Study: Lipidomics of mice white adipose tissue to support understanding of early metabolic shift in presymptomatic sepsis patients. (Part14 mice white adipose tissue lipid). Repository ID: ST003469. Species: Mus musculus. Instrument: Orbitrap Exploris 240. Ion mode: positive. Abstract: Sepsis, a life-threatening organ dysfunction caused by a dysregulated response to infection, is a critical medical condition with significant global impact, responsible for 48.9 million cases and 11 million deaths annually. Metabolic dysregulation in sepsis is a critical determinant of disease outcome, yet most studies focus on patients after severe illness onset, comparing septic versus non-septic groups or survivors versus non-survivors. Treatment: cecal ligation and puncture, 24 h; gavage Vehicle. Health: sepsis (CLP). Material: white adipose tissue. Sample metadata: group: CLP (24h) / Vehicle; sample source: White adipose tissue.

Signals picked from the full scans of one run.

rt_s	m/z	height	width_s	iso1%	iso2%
809	368.425	6.9e5	17	27	-
809	672.593	6.5e5	3	-	-
809	866.663	6.5e5	5	59	-
809	1078.400	4.5e5	3	-	-
809	774.637	3.1e6	7	54	14
809	1037.758	8.0e5	4	-	-
809	849.272	5.1e5	7	79	43
809	930.690	4.4e5	3	-	-
810	690.567	2.9e6	4	48	17
810	695.523	1.1e6	4	45	-
810	746.630	8.3e5	4	53	-
810	732.615	7.5e5	3	46	-
810	718.600	6.2e5	4	52	-
810	711.494	5.8e5	4	58	-
811	1040.299	7.4e6	5	101	96
811	786.308	5.2e6	3	77	59
811	626.535	3.2e6	5	-	-
811	1026.284	2.5e6	4	98	85
811	967.212	1.0e6	3	-	-
811	1012.267	4.0e6	3	95	84
811	990.187	1.2e6	5	98	62
811	631.491	1.1e6	4	44	-
811	989.188	1.1e6	4	-	-
811	1005.167	1.0e6	4	90	96
811	968.211	1.0e6	3	76	54
811	668.583	7.6e5	5	42	90
811	580.567	6.1e5	4	45	-
811	1163.285	6.0e5	4	104	-
811	647.462	5.9e5	4	-	-
811	1176.289	5.7e5	6	101	83
811	675.534	5.3e5	3	50	-
811	1120.222	4.6e5	6	60	-
812	685.436	6.8e5	13	-	-
813	548.504	1.2e6	10	42	-
813	862.287	6.4e5	3	75	66
813	564.572	5.1e5	5	-	-
814	645.486	4.1e6	4	41	-
814	952.300	2.5e6	3	96	72
814	652.584	2.1e6	5	46	-
814	980.333	1.3e6	4	95	88
814	682.595	9.5e5	12	-	-
814	817.192	9.1e5	3	82	60
814	824.653	8.0e5	7	49	-
814	667.606	7.2e5	4	-	-
814	1236.033	5.4e5	4	109	-
814	744.614	5.3e5	3	-	-
814	327.289	5.0e5	4	-	-
815	691.528	8.3e6	3	46	-
815	708.510	3.2e6	8	-	-
815	716.581	1.0e6	4	53	-
815	1058.254	6.9e5	5	103	78
815	696.606	5.1e5	4	-	-
815	721.538	5.0e5	4	-	-
815	1022.380	5.9e6	3	91	87
815	707.500	3.1e6	4	-	-
815	1008.356	2.3e6	3	-	-
815	714.603	2.1e6	3	57	-
815	1010.359	1.7e6	3	47	-
815	722.528	1.7e6	26	-	-
815	1007.344	1.6e6	3	-	-
815	738.638	1.4e6	3	59	-
815	728.619	1.3e6	3	61	-
815	964.779	4.5e5	10	-	-
816	994.348	4.4e6	3	92	90
816	1038.319	2.4e6	3	77	-
816	752.558	2.1e6	5	50	-
816	712.586	1.2e6	3	42	-
816	760.584	1.0e6	3	46	-
816	591.496	7.2e5	3	-	-
816	993.329	6.7e5	3	-	-
816	774.537	5.7e5	3	-	-
816	982.258	7.0e6	3	95	-
816	728.582	1.6e6	3	41	-
816	678.603	1.6e6	4	44	-
816	692.619	1.5e6	4	-	-
816	893.299	1.4e6	4	82	-
816	733.539	6.1e5	2	-	-
816	615.535	5.3e5	5	-	-
817	671.501	5.5e6	3	41	-
817	1187.352	3.2e6	3	-	-
817	693.541	3.1e6	5	48	-
817	709.515	1.9e6	11	38	-
817	892.298	1.6e6	5	-	-
817	806.606	9.8e5	5	67	-
817	482.405	6.2e5	5	-	-
817	633.545	5.9e5	3	-	-
818	1188.368	7.9e6	4	104	-
818	780.590	6.5e6	5	51	17
818	688.586	5.0e6	5	61	-
818	1148.158	3.4e6	3	120	-
818	1147.159	3.3e6	3	113	-
818	1147.461	2.9e6	3	65	-
818	1167.256	2.7e6	4	111	-
818	1147.196	2.6e6	3	-	-
818	1173.338	2.6e6	3	-	-
818	203.086	2.6e6	5	-	-
818	355.070	2.2e6	4	26	-
818	1112.292	1.8e6	3	93	76
818	359.028	1.7e6	5	38	-
818	299.062	1.7e6	4	-	-
818	268.978	1.5e6	3	-	-
818	1111.293	1.4e6	3	-	-
818	1160.342	1.2e6	3	107	-
818	1372.364	1.2e6	5	55	-
818	285.010	1.0e6	4	-	-
818	429.089	8.1e5	6	-	-
818	765.576	7.9e5	6	-	-
818	1254.281	7.7e5	10	-	-
818	227.451	7.0e5	5	-	-
818	286.586	6.9e5	3	-	-
818	286.836	6.9e5	3	-	-
818	802.571	6.7e5	3	-	-
818	903.654	6.1e5	4	-	-
818	287.336	4.7e5	3	-	-
818	286.827	4.5e5	3	-	-
818	1148.191	3.1e6	3	-	-
818	851.640	2.5e6	3	47	-
818	723.532	1.1e6	25	-	-
818	287.086	7.3e5	3	-	-
818	1370.366	7.0e5	6	121	-
818	1132.298	6.7e5	3	-	-
818	840.638	6.2e5	4	-	-
819	634.542	5.3e5	7	-	-
819	702.214	4.6e5	11	-	-
820	673.480	6.6e6	4	41	11
820	708.613	6.0e6	5	50	16
820	694.598	5.1e6	8	49	-
820	681.583	3.0e6	11	-	-
820	828.587	2.8e6	3	52	-
820	825.624	2.1e6	3	53	31
820	1405.178	1.3e6	3	-	-
820	848.685	5.4e5	3	-	-
820	924.270	4.6e6	5	88	89
820	1381.118	2.1e6	3	83	-
820	1378.157	1.9e6	3	-	-
820	1227.018	1.4e6	3	-	-
820	810.602	8.2e5	5	-	-
820	1297.345	5.8e5	9	-	-
821	816.648	6.2e6	8	51	16
821	1134.255	5.3e6	5	-	-
821	1136.253	4.8e6	6	72	45
821	569.514	3.0e6	4	48	-
821	1190.309	2.4e6	3	116	-
821	814.284	1.5e6	4	82	-
821	1175.976	1.3e6	3	71	-
821	815.285	1.2e6	3	80	50
822	699.496	9.2e6	5	43	14
822	1252.029	2.6e6	3	89	40
822	653.466	1.2e6	3	-	-
822	1155.047	1.1e6	3	90	-
822	659.483	9.0e5	3	35	-
822	819.695	4.8e5	4	-	-
822	1133.274	1.7e6	3	-	-
822	628.588	1.6e6	4	44	-
822	1132.273	1.1e6	4	-	-
822	684.240	7.9e5	3	-	-
822	651.534	7.2e5	3	-	-
822	682.487	7.1e5	16	-	-
822	738.623	5.3e5	4	-	-
823	742.282	2.7e6	4	70	62
823	1278.045	2.0e6	3	82	-
823	646.577	2.0e6	3	43	-
823	1443.256	1.6e6	4	118	79
823	629.551	1.4e6	3	49	-
823	1442.256	1.0e6	5	-	-
823	698.592	7.2e5	4	-	-
823	965.784	5.0e5	6	-	-
823	1392.192	5.0e5	3	-	-
824	1386.193	2.1e6	5	120	-
824	842.663	1.1e6	5	39	-
824	714.602	9.6e5	5	48	-
824	696.577	9.3e5	5	42	-
824	594.545	7.7e5	6	-	-
824	654.603	8.4e6	4	51	13
824	756.591	1.7e6	5	49	-
824	782.607	1.2e6	5	37	-
824	708.501	1.0e6	3	-	-
824	826.673	7.5e5	8	38	-
824	694.446	6.5e5	3	-	-
824	747.468	6.4e5	3	-	-
825	663.454	7.5e6	17	47	-
825	680.481	5.5e6	16	-	-
825	668.615	3.4e6	8	51	-
825	1228.009	2.9e6	3	83	35
825	679.485	2.1e6	4	-	-
825	800.662	1.8e6	3	49	-
825	1275.006	1.7e6	3	43	-
825	656.564	1.0e6	3	-	-
825	1119.223	6.1e5	3	106	-
826	1296.146	3.3e6	3	114	-
826	1262.048	3.1e6	3	83	-
826	1353.206	2.9e6	3	100	59
826	1304.060	2.1e6	3	87	42
826	1352.207	1.9e6	3	-	-
826	646.548	1.7e6	2	-	-
826	407.316	1.1e6	3	-	-
826	722.592	1.1e6	6	-	-
826	565.566	8.5e5	16	46	-
826	1274.005	8.2e5	3	-	-
826	964.780	7.7e5	16	-	-
